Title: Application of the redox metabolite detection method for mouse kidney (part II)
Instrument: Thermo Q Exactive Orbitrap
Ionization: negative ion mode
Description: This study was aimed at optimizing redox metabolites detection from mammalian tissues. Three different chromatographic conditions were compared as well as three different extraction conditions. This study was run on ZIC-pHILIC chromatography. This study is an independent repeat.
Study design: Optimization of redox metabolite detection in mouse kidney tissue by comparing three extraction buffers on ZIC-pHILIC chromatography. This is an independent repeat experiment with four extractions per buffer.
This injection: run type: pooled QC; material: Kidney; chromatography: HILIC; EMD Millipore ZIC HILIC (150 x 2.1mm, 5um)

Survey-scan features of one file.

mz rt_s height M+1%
153.997 889 4.7e4 -
360.888 892 4.8e4 -
76.970 893 3.0e5 -
143.916 893 1.5e5 -
240.871 893 1.4e5 -
116.924 893 7.2e4 -
269.248 893 5.0e4 -
90.971 895 5.0e5 -
96.977 895 1.6e5 -
236.870 895 4.9e4 -
118.927 896 3.1e5 -
316.890 898 2.1e5 -
74.991 898 5.9e4 -
260.929 898 4.9e4 -
192.911 899 3.4e5 -
156.921 899 1.4e5 -
105.936 899 1.1e5 -
176.895 899 5.3e4 -
111.045 899 5.2e4 -
238.913 899 4.9e4 -
407.902 899 4.7e4 -
96.977 900 1.7e5 -
221.182 900 4.8e4 -
238.870 902 9.5e4 -
216.854 902 9.4e4 -
237.871 902 8.6e4 -
310.877 902 8.0e4 -
294.179 902 7.6e4 -
394.965 903 6.8e4 -
242.873 903 5.9e4 -
163.076 903 5.1e4 -
220.936 905 8.8e4 -
116.933 905 6.8e4 -
156.943 909 4.9e5 -
394.851 909 6.6e4 -
187.097 909 6.0e4 -
176.942 909 6.0e4 -
199.097 909 5.9e4 -
346.877 909 5.1e4 -
90.971 911 4.7e5 -
332.897 911 8.9e4 -
127.040 911 6.3e4 -
278.850 911 5.5e4 -
88.040 911 5.4e4 -
138.941 912 1.2e5 -
143.035 912 5.2e4 -
187.061 912 4.7e4 -
118.933 915 1.0e5 -
99.926 915 7.9e4 -
212.878 917 6.2e4 -
138.910 918 1.9e5 -
234.872 918 9.0e4 -
116.932 918 6.3e4 -
188.954 920 6.0e4 -
264.908 920 5.3e4 -
131.071 920 5.3e4 -
116.924 923 7.0e4 -
172.886 923 6.4e4 -
176.942 923 5.3e4 -
280.905 924 6.7e4 -
116.933 926 6.0e4 -
134.973 926 5.7e4 -
137.024 927 7.4e4 -
279.233 927 7.2e4 -
296.883 927 5.5e4 -
392.835 927 4.7e4 -
227.071 929 9.6e4 -
103.999 929 5.5e4 -
198.954 930 1.5e5 -
107.934 930 6.3e4 -
249.170 930 5.9e4 -
114.020 930 4.7e4 -
96.970 932 2.0e5 -
166.054 932 1.3e5 -
98.025 932 7.4e4 -
75.045 932 4.9e4 -
294.831 932 4.8e4 -
194.940 933 6.7e4 -
371.066 933 5.3e4 -
148.962 936 7.0e4 -
116.924 938 6.1e4 -
176.895 939 5.3e4 -
400.868 939 4.8e4 -
306.897 941 6.0e4 -
137.036 941 5.1e4 -
169.087 945 7.8e4 -
197.987 945 5.4e4 -
244.875 947 9.5e4 -
116.924 947 6.2e4 -
89.024 951 3.8e5 -
332.896 951 9.6e4 17
115.004 951 6.6e4 -
288.887 951 5.8e4 -
169.123 951 5.5e4 -
344.853 951 5.1e4 -
120.972 953 1.6e5 -
185.118 953 6.9e4 -
436.828 953 5.5e4 -
116.933 953 5.3e4 -
161.009 954 5.6e4 -
94.993 956 4.4e5 -
166.054 956 1.5e5 -
165.997 956 4.8e4 -
331.000 956 4.7e4 -
176.942 957 5.5e4 -
201.113 957 5.2e4 -
223.134 957 4.8e4 -
105.056 959 4.8e4 -
73.029 960 3.2e5 -
350.861 960 1.7e5 -
239.871 960 6.0e4 -
116.924 960 5.7e4 -
72.993 960 4.9e4 -
90.971 963 5.2e5 -
116.933 963 5.9e4 -
102.056 963 5.1e4 -
163.076 965 4.8e4 -
270.888 966 5.7e4 -
156.955 966 4.8e4 -
176.942 966 4.6e4 -
127.040 968 5.9e4 -
276.932 968 5.4e4 -
172.886 968 5.1e4 -
73.029 971 3.3e5 -
352.895 971 5.6e4 -
169.123 971 5.1e4 -
131.071 971 4.8e4 -
94.993 972 4.9e5 -
268.924 972 6.2e4 -
116.924 972 5.5e4 -
174.954 972 5.4e4 -
187.097 975 7.6e4 -
96.960 975 4.8e4 -
235.121 977 4.7e4 -
153.092 977 4.7e4 -
156.943 978 5.2e5 -
166.054 978 1.2e5 -
169.087 978 9.5e4 -
238.889 978 6.9e4 -
239.140 978 5.0e4 -
165.997 978 4.8e4 -
116.933 981 5.3e4 -
116.924 983 5.7e4 -
125.061 983 5.4e4 -
121.041 983 4.7e4 -
315.885 984 4.7e4 -
116.933 986 6.9e4 -
148.962 986 5.7e4 -
156.921 987 1.0e5 -
122.025 987 5.2e4 -
160.936 987 5.1e4 -
94.993 989 5.4e5 -
220.147 989 6.2e4 -
173.082 990 5.1e4 -
76.970 992 2.7e5 -
199.097 992 5.8e4 -
114.020 992 4.7e4 -
194.940 993 5.8e4 -
121.041 993 4.9e4 -
122.036 993 4.8e4 -
154.947 995 8.9e4 -
188.954 995 5.3e4 -
107.934 996 5.9e4 -
187.061 996 4.9e4 -
131.035 998 7.6e4 -
279.233 998 5.0e4 -
116.924 1001 5.4e4 -
176.942 1001 5.3e4 -
88.040 1002 5.1e4 -
169.123 1004 4.7e4 -
103.040 1007 6.5e4 -
288.895 1007 5.7e4 -
315.894 1007 4.8e4 -
116.924 1008 6.2e4 -
153.092 1008 4.8e4 -
394.965 1010 3.9e5 20
286.922 1010 5.9e4 -
155.071 1013 6.7e4 -
96.977 1014 1.6e5 -
109.041 1016 6.4e4 -
278.850 1016 5.0e4 -
201.113 1016 5.0e4 -
406.903 1017 2.6e5 -
125.024 1017 5.2e4 -
102.056 1020 5.4e4 -
288.887 1022 6.2e4 -
135.030 1023 7.7e4 -
150.002 1023 7.4e4 -
166.054 1026 1.3e5 -
200.174 1026 5.9e4 -
315.885 1026 5.1e4 -
99.926 1028 7.4e4 -
116.080 1032 5.6e4 -
224.916 1032 5.0e4 -
408.900 1034 4.7e4 -
140.966 1035 1.5e5 -
143.035 1035 5.3e4 -
109.041 1035 5.0e4 -
414.845 1040 7.6e4 -
311.169 1040 5.9e4 -
